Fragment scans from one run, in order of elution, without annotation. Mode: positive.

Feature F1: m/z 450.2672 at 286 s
"62.9286","100"|"64.9270","39"|"65.0377","17"|"67.0540","34"|"69.0696","23"|"70.0647","23"|"73.0282","19"|"77.0382","33"|"79.0538","24"|"81.0689","24"|"87.0438","24"|"88.0749","11"|"89.0594","60"|"91.0530","21"|"93.0688","15"|"95.0852","14"|"107.0839","12"|"133.0854","23".

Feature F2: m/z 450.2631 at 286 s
"62.9284","100"|"64.9267","45"|"67.0532","27"|"69.0694","22"|"70.0643","34"|"71.0485","18"|"71.0856","15"|"73.0277","19"|"77.0379","35"|"79.0540","22"|"81.0694","35"|"87.0432","23"|"89.0590","59"|"91.0539","34"|"93.0684","16"|"95.0851","19"|"105.0694","18"|"133.0854","24".

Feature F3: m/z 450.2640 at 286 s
"62.9284","100"|"64.9265","39"|"67.0540","26"|"69.0689","18"|"70.0645","20"|"71.0482","12"|"73.0283","21"|"77.0376","28"|"79.0539","22"|"81.0690","18"|"87.0440","19"|"89.0592","62"|"91.0540","26"|"93.0685","16"|"95.0841","17"|"105.0697","13"|"119.0840","13"|"133.0850","14".

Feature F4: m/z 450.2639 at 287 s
"62.9284","100"|"64.9264","47"|"67.0536","33"|"69.0692","30"|"70.0649","28"|"71.0486","19"|"73.0281","32"|"77.0380","39"|"79.0537","24"|"81.0692","28"|"87.0432","32"|"88.0759","16"|"89.0593","77"|"91.0538","29"|"93.0689","21"|"95.0844","17"|"105.0695","17"|"133.0854","24".

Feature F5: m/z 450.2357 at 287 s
"62.9241","100"|"64.9218","33"|"67.0489","38"|"69.0643","25"|"70.0599","32"|"71.0437","22"|"71.0791","14"|"73.0228","19"|"77.0326","35"|"79.0484","22"|"81.0637","32"|"87.0373","27"|"88.0686","13"|"89.0530","73"|"91.0473","32"|"93.0627","16"|"98.9767","15"|"133.0765","20".

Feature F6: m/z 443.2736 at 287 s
"62.9284","100"|"64.9263","48"|"67.0542","34"|"69.0696","20"|"70.0645","30"|"73.0279","20"|"77.0379","38"|"79.0534","31"|"80.0523","17"|"81.0687","36"|"87.0434","20"|"88.0751","14"|"89.0592","72"|"91.0537","21"|"93.0691","17"|"95.0849","19"|"98.9835","14"|"133.0847","22".

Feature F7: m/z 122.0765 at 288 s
"62.9285","100"|"64.9264","40"|"67.0538","31"|"69.0691","22"|"70.0649","41"|"71.0849","21"|"73.0278","20"|"77.0382","44"|"79.0537","30"|"80.0525","15"|"81.0688","28"|"87.0434","23"|"89.0591","61"|"91.0534","25"|"93.0694","18"|"95.0848","16"|"98.9839","22"|"105.0685","16".

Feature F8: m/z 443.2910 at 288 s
"62.9286","100"|"64.9266","51"|"67.0537","32"|"69.0690","27"|"70.0647","59"|"73.0279","22"|"77.0376","33"|"79.0533","23"|"81.0693","21"|"87.0434","22"|"88.0755","24"|"89.0590","74"|"91.0537","23"|"93.0683","20"|"95.0844","18"|"98.9832","18"|"105.0692","16"|"133.0852","23".

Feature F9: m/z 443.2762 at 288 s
"62.9285","100"|"64.9267","59"|"67.0537","38"|"69.0688","24"|"70.0649","55"|"71.0487","15"|"71.0848","18"|"73.0283","17"|"77.0377","36"|"79.0533","23"|"81.0693","25"|"87.0433","29"|"88.0753","24"|"89.0593","76"|"91.0535","34"|"93.0695","14"|"98.9840","23"|"133.0862","27".

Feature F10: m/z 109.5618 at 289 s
"62.9226","100"|"64.9206","44"|"67.0473","27"|"69.0627","26"|"70.0584","76"|"71.0415","17"|"71.0786","21"|"73.0211","22"|"77.0308","32"|"79.0464","23"|"81.0618","23"|"87.0354","20"|"88.0670","29"|"89.0508","71"|"91.0451","28"|"93.0605","17"|"95.0757","20"|"105.0588","14".

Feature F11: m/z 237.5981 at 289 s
"62.9286","100"|"64.9269","41"|"65.0382","14"|"67.0541","25"|"69.0695","18"|"70.0648","61"|"71.0851","16"|"73.0283","20"|"77.0380","33"|"79.0539","16"|"81.0686","26"|"87.0436","16"|"88.0748","31"|"89.0591","61"|"91.0538","25"|"93.0697","15"|"95.0846","16"|"133.0856","16".

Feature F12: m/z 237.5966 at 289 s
"62.9286","100"|"64.9268","50"|"67.0540","33"|"69.0688","19"|"70.0647","99"|"71.0486","15"|"71.0851","20"|"73.0280","24"|"77.0379","34"|"79.0535","23"|"81.0686","26"|"87.0435","27"|"88.0750","41"|"89.0593","71"|"91.0537","26"|"95.0842","21"|"98.9839","14"|"133.0849","23".

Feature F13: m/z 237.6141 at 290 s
"62.9286","100"|"64.9269","39"|"67.0537","31"|"69.0692","21"|"70.0647","86"|"71.0488","15"|"71.0850","21"|"73.0278","18"|"77.0383","32"|"79.0542","18"|"81.0693","23"|"87.0435","26"|"88.0750","32"|"89.0590","63"|"91.0535","20"|"93.0692","15"|"98.9831","17"|"133.0854","16".

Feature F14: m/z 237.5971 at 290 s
"62.9285","100"|"64.9262","45"|"67.0535","42"|"69.0698","27"|"70.0646","96"|"71.0490","22"|"71.0849","25"|"73.0278","18"|"77.0381","38"|"79.0535","31"|"81.0688","20"|"87.0431","23"|"88.0749","47"|"89.0589","92"|"90.9755","17"|"91.0534","36"|"93.0691","22"|"95.0843","22".

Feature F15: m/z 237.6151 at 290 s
"62.9286","100"|"64.9262","41"|"65.0384","16"|"67.0538","32"|"69.0692","21"|"70.0647","83"|"71.0845","19"|"73.0276","22"|"77.0382","32"|"79.0534","22"|"81.0692","29"|"87.0436","17"|"88.0750","44"|"89.0589","68"|"91.0540","27"|"95.0845","18"|"98.9837","17"|"133.0849","18".

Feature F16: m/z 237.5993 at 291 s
"62.9284","100"|"64.9264","45"|"67.0535","36"|"69.0694","25"|"70.0642","75"|"71.0486","18"|"71.0849","31"|"73.0281","25"|"77.0380","44"|"79.0539","27"|"81.0689","32"|"87.0432","31"|"88.0748","41"|"89.0595","76"|"91.0533","24"|"93.0682","17"|"95.0846","22"|"133.0863","21".

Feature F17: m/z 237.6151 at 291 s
"62.9283","100"|"64.9268","39"|"67.0531","28"|"69.0700","23"|"70.0648","83"|"71.0851","17"|"73.0276","23"|"77.0383","35"|"79.0536","21"|"81.0690","25"|"87.0438","30"|"88.0750","36"|"89.0595","60"|"91.0532","27"|"93.0689","17"|"95.0839","18"|"105.0688","16"|"133.0857","23".

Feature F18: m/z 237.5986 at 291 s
"62.9286","100"|"64.9267","35"|"67.0540","35"|"69.0694","18"|"70.0647","90"|"71.0489","18"|"71.0850","18"|"73.0281","20"|"77.0378","36"|"79.0539","30"|"81.0691","23"|"87.0434","24"|"88.0751","34"|"89.0590","63"|"91.0534","30"|"93.0692","17"|"95.0852","20"|"98.9834","17".

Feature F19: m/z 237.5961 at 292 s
"62.9286","100"|"64.9268","40"|"67.0534","29"|"69.0694","24"|"70.0649","69"|"71.0844","17"|"73.0280","20"|"77.0373","30"|"79.0540","29"|"80.0511","19"|"81.0688","35"|"87.0435","28"|"88.0754","28"|"89.0594","69"|"91.0536","28"|"93.0690","19"|"95.0848","23"|"133.0859","18".

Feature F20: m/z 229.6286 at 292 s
"62.9285","100"|"64.9269","52"|"65.0379","16"|"67.0532","37"|"69.0690","26"|"70.0648","52"|"73.0279","24"|"77.0376","33"|"79.0537","29"|"81.0685","26"|"87.0435","22"|"88.0749","28"|"89.0590","80"|"91.0531","23"|"93.0693","17"|"95.0850","14"|"107.0848","15"|"133.0850","19".

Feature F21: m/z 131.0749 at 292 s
"62.9284","100"|"64.9266","41"|"67.0538","33"|"69.0692","19"|"70.0645","54"|"71.0489","16"|"71.0853","18"|"73.0278","29"|"77.0377","35"|"79.0538","25"|"81.0693","28"|"87.0442","32"|"88.0751","24"|"89.0591","67"|"91.0537","21"|"93.0686","18"|"95.0846","17"|"109.1009","14".

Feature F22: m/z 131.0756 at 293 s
"62.9285","100"|"64.9263","42"|"65.0377","14"|"67.0534","26"|"69.0692","30"|"70.0652","43"|"71.0851","15"|"73.0280","17"|"77.0380","33"|"79.0531","18"|"80.0531","18"|"81.0695","28"|"87.0438","23"|"88.0753","17"|"89.0592","62"|"91.0536","27"|"93.0691","16"|"95.0838","17".

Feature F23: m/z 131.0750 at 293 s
"62.9287","100"|"64.9265","43"|"65.0377","18"|"67.0540","34"|"69.0691","27"|"70.0644","44"|"71.0853","21"|"73.0281","26"|"77.0385","34"|"79.0540","25"|"81.0696","29"|"87.0430","29"|"88.0753","21"|"89.0592","72"|"91.0536","28"|"95.0848","21"|"105.0688","16"|"107.0844","16".

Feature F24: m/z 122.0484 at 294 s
"62.9225","100"|"64.9208","51"|"67.0476","39"|"69.0626","23"|"70.0579","47"|"71.0422","19"|"73.0211","30"|"77.0308","45"|"79.0458","26"|"80.0437","18"|"81.0623","38"|"83.0774","16"|"87.0354","30"|"88.0670","21"|"89.0508","72"|"91.0455","29"|"95.0766","22"|"107.0747","17".

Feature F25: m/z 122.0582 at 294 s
"62.9284","100"|"64.9266","47"|"65.0379","21"|"67.0533","45"|"69.0694","28"|"70.0648","42"|"71.0496","16"|"71.0851","16"|"73.0279","43"|"77.0381","54"|"79.0539","23"|"81.0688","30"|"87.0432","30"|"88.0754","20"|"89.0590","75"|"91.0537","27"|"93.0687","24"|"95.0847","22".

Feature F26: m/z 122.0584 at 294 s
"62.9288","100"|"64.9267","43"|"65.0378","15"|"67.0536","42"|"69.0697","22"|"70.0646","43"|"71.0487","16"|"71.0855","18"|"73.0276","33"|"77.0381","40"|"79.0533","28"|"81.0694","26"|"87.0435","32"|"88.0748","16"|"89.0593","79"|"91.0537","41"|"95.0852","17"|"105.0685","16".

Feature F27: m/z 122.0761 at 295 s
"62.9285","100"|"64.9269","31"|"65.0382","15"|"67.0534","31"|"69.0693","26"|"70.0648","31"|"71.0486","15"|"73.0278","28"|"77.0380","46"|"79.0538","20"|"81.0691","26"|"87.0436","21"|"88.0749","16"|"89.0593","69"|"91.0530","40"|"93.0693","16"|"95.0845","23"|"105.0688","14".

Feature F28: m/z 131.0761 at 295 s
"62.9286","100"|"64.9265","43"|"65.0378","20"|"67.0537","31"|"69.0697","27"|"70.0645","35"|"71.0852","16"|"73.0278","26"|"77.0380","51"|"79.0531","22"|"81.0697","27"|"87.0437","25"|"88.0750","23"|"89.0594","65"|"91.0537","39"|"93.0687","19"|"95.0850","21"|"105.0693","16".

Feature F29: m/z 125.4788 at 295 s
"62.9285","100"|"63.0221","15"|"64.9265","32"|"67.0540","34"|"69.0690","21"|"70.0646","38"|"71.0480","17"|"71.0852","15"|"73.0277","31"|"77.0378","52"|"79.0530","19"|"81.0695","22"|"87.0433","21"|"89.0592","62"|"91.0536","55"|"93.0683","17"|"95.0845","16"|"107.0490","16".

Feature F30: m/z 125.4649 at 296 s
"62.9221","100"|"63.0165","21"|"64.9203","52"|"65.0311","17"|"67.0467","34"|"69.0626","24"|"70.0573","45"|"71.0408","19"|"73.0205","33"|"77.0301","70"|"79.0456","39"|"81.0611","26"|"87.0345","26"|"89.0502","68"|"91.0446","80"|"93.0600","21"|"95.0757","27"|"105.0586","23".

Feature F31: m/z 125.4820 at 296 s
"62.9284","100"|"63.0229","19"|"64.9267","54"|"65.0379","18"|"67.0536","38"|"69.0700","19"|"70.0649","42"|"71.0855","21"|"73.0279","39"|"77.0380","74"|"79.0537","29"|"81.0686","26"|"87.0436","23"|"89.0591","69"|"91.0538","83"|"93.0698","14"|"95.0844","22"|"107.0485","18".

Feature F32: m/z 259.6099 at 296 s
"62.9286","100"|"64.9266","35"|"65.0378","18"|"67.0533","33"|"69.0695","21"|"70.0646","28"|"73.0273","24"|"77.0380","63"|"79.0541","20"|"81.0689","30"|"87.0437","21"|"89.0594","73"|"91.0534","81"|"95.0846","20"|"105.0684","22"|"107.0482","16"|"119.0840","16"|"135.0430","25".

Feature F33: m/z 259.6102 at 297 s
"62.9284","100"|"63.0223","16"|"64.9262","45"|"67.0537","30"|"69.0695","20"|"70.0649","36"|"73.0278","36"|"77.0378","51"|"79.0539","30"|"81.0691","26"|"87.0438","25"|"88.0752","17"|"89.0594","71"|"91.0535","96"|"95.0844","22"|"105.0685","21"|"133.0850","20"|"135.0432","17".

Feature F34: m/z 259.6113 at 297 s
"62.9286","100"|"64.9267","39"|"65.0379","19"|"67.0540","25"|"69.0699","21"|"70.0648","36"|"71.0489","18"|"71.0852","17"|"73.0277","22"|"77.0381","45"|"79.0541","25"|"81.0690","20"|"87.0436","24"|"89.0598","63"|"91.0537","74"|"95.0844","18"|"105.0687","18"|"135.0437","17".

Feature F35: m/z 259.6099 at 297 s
"62.9287","100"|"64.9268","43"|"65.0380","21"|"67.0538","37"|"69.0691","24"|"70.0648","62"|"71.0490","20"|"71.0850","18"|"73.0275","25"|"77.0380","52"|"79.0538","26"|"81.0697","28"|"87.0431","28"|"88.0748","17"|"89.0591","56"|"91.0534","87"|"95.0843","16"|"133.0858","20".

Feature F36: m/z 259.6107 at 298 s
"62.9285","100"|"64.9264","41"|"67.0535","24"|"69.0697","21"|"70.0646","60"|"71.0484","17"|"71.0853","21"|"73.0277","27"|"77.0380","54"|"79.0533","29"|"81.0693","26"|"87.0435","28"|"88.0749","22"|"89.0591","66"|"91.0536","93"|"93.0688","17"|"95.0846","20"|"133.0859","19".

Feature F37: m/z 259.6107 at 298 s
"62.9285","83"|"63.0227","18"|"64.9267","42"|"65.0379","19"|"67.0534","27"|"69.0696","25"|"70.0648","81"|"71.0850","19"|"73.0281","29"|"77.0384","66"|"79.0534","22"|"81.0688","30"|"87.0434","20"|"88.0752","27"|"89.0592","58"|"91.0537","100"|"133.0855","17"|"135.0428","24".

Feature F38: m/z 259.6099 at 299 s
"62.9285","66"|"63.0228","15"|"64.9267","24"|"67.0533","23"|"69.0693","17"|"70.0648","100"|"71.0850","21"|"73.0279","15"|"77.0380","38"|"79.0536","23"|"81.0694","20"|"88.0749","29"|"89.0594","44"|"91.0534","54"|"93.0692","12"|"95.0850","15"|"107.0482","12"|"135.0431","15".

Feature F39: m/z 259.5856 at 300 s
"62.9226","72"|"64.9205","27"|"65.0321","14"|"67.0475","27"|"69.0630","20"|"70.0584","100"|"71.0782","15"|"73.0209","15"|"77.0307","38"|"79.0461","21"|"81.0614","17"|"87.0353","21"|"88.0667","37"|"89.0507","45"|"91.0450","45"|"105.0590","15"|"107.0386","13"|"135.0305","13".

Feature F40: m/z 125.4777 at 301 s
"62.9284","100"|"64.9264","40"|"65.0378","17"|"67.0536","35"|"69.0698","29"|"70.0649","94"|"71.0483","20"|"71.0849","21"|"73.0279","25"|"77.0385","56"|"79.0532","24"|"81.0692","30"|"87.0430","22"|"88.0755","42"|"89.0590","62"|"91.0535","50"|"93.0680","17"|"95.0849","21".

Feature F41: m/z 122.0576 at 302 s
"62.9285","100"|"64.9268","47"|"65.0375","17"|"67.0540","35"|"69.0694","25"|"70.0649","87"|"71.0846","29"|"73.0279","20"|"77.0381","54"|"79.0534","27"|"81.0693","34"|"87.0437","30"|"88.0750","39"|"89.0593","74"|"90.9770","16"|"91.0537","45"|"95.0848","17"|"105.0687","18".

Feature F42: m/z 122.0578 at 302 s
"62.9286","100"|"64.9266","46"|"65.0385","14"|"67.0537","27"|"69.0691","24"|"70.0647","79"|"71.0485","16"|"71.0849","22"|"73.0276","25"|"77.0380","47"|"79.0537","25"|"81.0686","27"|"87.0433","26"|"88.0751","30"|"89.0596","76"|"91.0535","45"|"93.0695","16"|"95.0844","15".

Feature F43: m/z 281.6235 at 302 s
"62.9285","100"|"64.9269","45"|"65.0379","26"|"67.0537","36"|"69.0697","28"|"70.0646","76"|"71.0485","20"|"71.0848","20"|"73.0280","28"|"77.0380","57"|"79.0537","33"|"81.0691","34"|"87.0435","28"|"88.0751","33"|"89.0592","73"|"91.0538","49"|"95.0849","24"|"133.0870","23".

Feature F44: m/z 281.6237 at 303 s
"62.9286","100"|"64.9270","43"|"65.0381","17"|"67.0534","32"|"69.0692","22"|"70.0645","71"|"71.0849","22"|"73.0281","31"|"77.0381","64"|"79.0537","28"|"81.0688","23"|"87.0435","24"|"88.0751","27"|"89.0588","59"|"91.0536","43"|"93.0694","19"|"95.0852","18"|"133.0845","20".

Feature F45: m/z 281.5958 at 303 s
"62.9225","100"|"64.9204","49"|"65.0320","20"|"67.0475","41"|"69.0628","24"|"70.0582","67"|"71.0782","25"|"73.0210","17"|"77.0310","50"|"79.0461","29"|"81.0613","30"|"87.0354","20"|"88.0669","26"|"89.0504","72"|"91.0447","47"|"95.0754","27"|"105.0594","16"|"133.0712","18".

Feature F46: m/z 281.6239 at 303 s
"62.9286","100"|"64.9267","34"|"65.0385","14"|"67.0536","31"|"69.0697","19"|"70.0649","43"|"71.0492","17"|"71.0844","20"|"73.0280","15"|"77.0381","47"|"79.0533","23"|"81.0691","25"|"87.0437","19"|"88.0750","24"|"89.0592","64"|"91.0542","32"|"95.0848","22"|"133.0863","20".

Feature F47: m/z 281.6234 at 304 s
"62.9285","100"|"64.9268","35"|"67.0535","37"|"69.0696","23"|"70.0646","49"|"71.0486","14"|"71.0851","18"|"73.0280","23"|"77.0382","41"|"79.0540","25"|"81.0686","23"|"87.0432","19"|"88.0750","16"|"89.0588","63"|"91.0539","32"|"93.0681","17"|"95.0849","28"|"133.0856","23".

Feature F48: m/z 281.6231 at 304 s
"62.9284","100"|"64.9265","43"|"67.0540","39"|"69.0692","27"|"70.0641","46"|"71.0486","15"|"71.0845","20"|"73.0275","22"|"77.0381","42"|"79.0533","23"|"81.0690","25"|"87.0437","32"|"88.0756","21"|"89.0591","66"|"91.0534","43"|"93.0696","18"|"95.0848","21"|"133.0847","17".

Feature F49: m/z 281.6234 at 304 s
"62.9285","100"|"64.9268","55"|"67.0539","41"|"69.0693","29"|"70.0646","43"|"71.0484","24"|"73.0277","24"|"77.0379","49"|"79.0533","25"|"81.0687","36"|"87.0437","23"|"88.0751","20"|"89.0592","78"|"91.0537","36"|"93.0696","18"|"95.0846","26"|"105.0698","22"|"133.0854","26".

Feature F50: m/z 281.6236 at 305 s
"62.9284","100"|"64.9265","37"|"67.0539","40"|"69.0694","38"|"70.0648","51"|"71.0486","20"|"71.0849","20"|"73.0279","25"|"77.0382","57"|"79.0537","22"|"81.0690","40"|"83.0853","18"|"87.0437","22"|"88.0751","19"|"89.0593","64"|"91.0537","31"|"93.0692","20"|"95.0856","19".

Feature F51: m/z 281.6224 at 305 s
"62.9284","100"|"64.9269","43"|"67.0537","39"|"69.0696","20"|"70.0650","33"|"71.0484","17"|"71.0849","18"|"73.0279","21"|"77.0381","48"|"79.0536","24"|"81.0694","29"|"87.0431","22"|"88.0742","18"|"89.0594","72"|"91.0539","31"|"93.0697","18"|"95.0850","26"|"133.0858","18".

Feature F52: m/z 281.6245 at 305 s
"62.9286","100"|"64.9269","38"|"67.0534","44"|"69.0699","19"|"70.0648","43"|"71.0493","17"|"71.0850","18"|"73.0281","19"|"77.0380","45"|"79.0535","29"|"81.0689","31"|"87.0434","21"|"88.0754","21"|"89.0590","80"|"91.0536","38"|"95.0856","21"|"105.0691","15"|"133.0857","18".

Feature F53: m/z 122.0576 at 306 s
"62.9284","100"|"64.9266","53"|"67.0534","44"|"69.0694","36"|"70.0650","46"|"71.0483","16"|"71.0853","24"|"73.0279","36"|"77.0382","48"|"79.0539","29"|"81.0686","32"|"83.0848","16"|"87.0430","24"|"88.0747","21"|"89.0592","63"|"91.0537","30"|"93.0694","15"|"95.0843","20".

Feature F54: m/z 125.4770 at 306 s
"62.9286","100"|"64.9267","49"|"67.0538","43"|"69.0696","40"|"70.0647","47"|"71.0852","33"|"73.0278","24"|"77.0382","57"|"79.0534","26"|"81.0690","40"|"87.0434","25"|"88.0751","17"|"89.0592","87"|"91.0536","40"|"93.0688","20"|"95.0851","29"|"119.0847","16"|"123.0801","16".

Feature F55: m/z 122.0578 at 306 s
"62.9284","100"|"64.9266","35"|"65.0386","14"|"67.0536","33"|"69.0695","43"|"70.0649","38"|"71.0478","19"|"71.0853","25"|"73.0280","25"|"77.0379","48"|"79.0537","26"|"81.0694","30"|"87.0435","29"|"88.0752","15"|"89.0590","75"|"91.0537","29"|"93.0689","18"|"95.0848","18".

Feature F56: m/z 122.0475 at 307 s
"62.9225","100"|"64.9204","40"|"65.0313","14"|"67.0473","33"|"69.0629","27"|"70.0581","30"|"71.0421","14"|"71.0779","29"|"73.0206","19"|"77.0304","39"|"79.0464","26"|"81.0617","26"|"87.0354","22"|"89.0508","74"|"91.0454","32"|"93.0595","20"|"95.0759","20"|"107.0738","14".

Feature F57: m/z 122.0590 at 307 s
"62.9287","100"|"64.9266","37"|"65.0379","18"|"67.0537","31"|"69.0694","29"|"70.0648","40"|"71.0488","19"|"71.0851","27"|"73.0287","21"|"77.0383","48"|"79.0531","25"|"81.0689","32"|"87.0434","16"|"88.0752","15"|"89.0595","74"|"91.0536","32"|"95.0847","26"|"119.0840","18".

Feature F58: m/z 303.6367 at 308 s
"62.9286","100"|"64.9262","39"|"67.0537","35"|"69.0686","28"|"70.0654","40"|"71.0854","25"|"73.0278","21"|"77.0376","45"|"79.0531","21"|"80.0538","17"|"81.0689","32"|"87.0435","19"|"88.0750","16"|"89.0595","72"|"91.0539","33"|"93.0682","18"|"95.0846","21"|"133.0860","18".

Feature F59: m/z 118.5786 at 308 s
"62.9286","100"|"64.9270","48"|"67.0538","31"|"69.0693","25"|"70.0646","34"|"71.0845","27"|"73.0274","22"|"77.0382","54"|"79.0538","26"|"81.0695","29"|"87.0439","19"|"88.0754","17"|"89.0594","78"|"91.0537","36"|"93.0694","24"|"95.0843","22"|"105.0681","19"|"107.0839","16".

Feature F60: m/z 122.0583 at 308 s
"62.9284","100"|"64.9266","50"|"67.0537","45"|"69.0692","35"|"70.0651","51"|"71.0485","18"|"71.0854","25"|"73.0277","24"|"77.0381","47"|"79.0536","33"|"81.0692","26"|"87.0431","26"|"88.0755","18"|"89.0593","90"|"91.0537","43"|"93.0689","19"|"95.0852","28"|"105.0694","24".

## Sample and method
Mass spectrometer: 6540 Q-TOF LC/MS
Preparation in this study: Purified toxin standards analysed by reverse-phase LC-MS/MS on an Agilent 6540 Q-TOF.
Run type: standard
Material: azaspiracid AZA-7
Title: MetaboLights MTBLS599 - GNPS Marine toxins spectral database for dereplication purpose
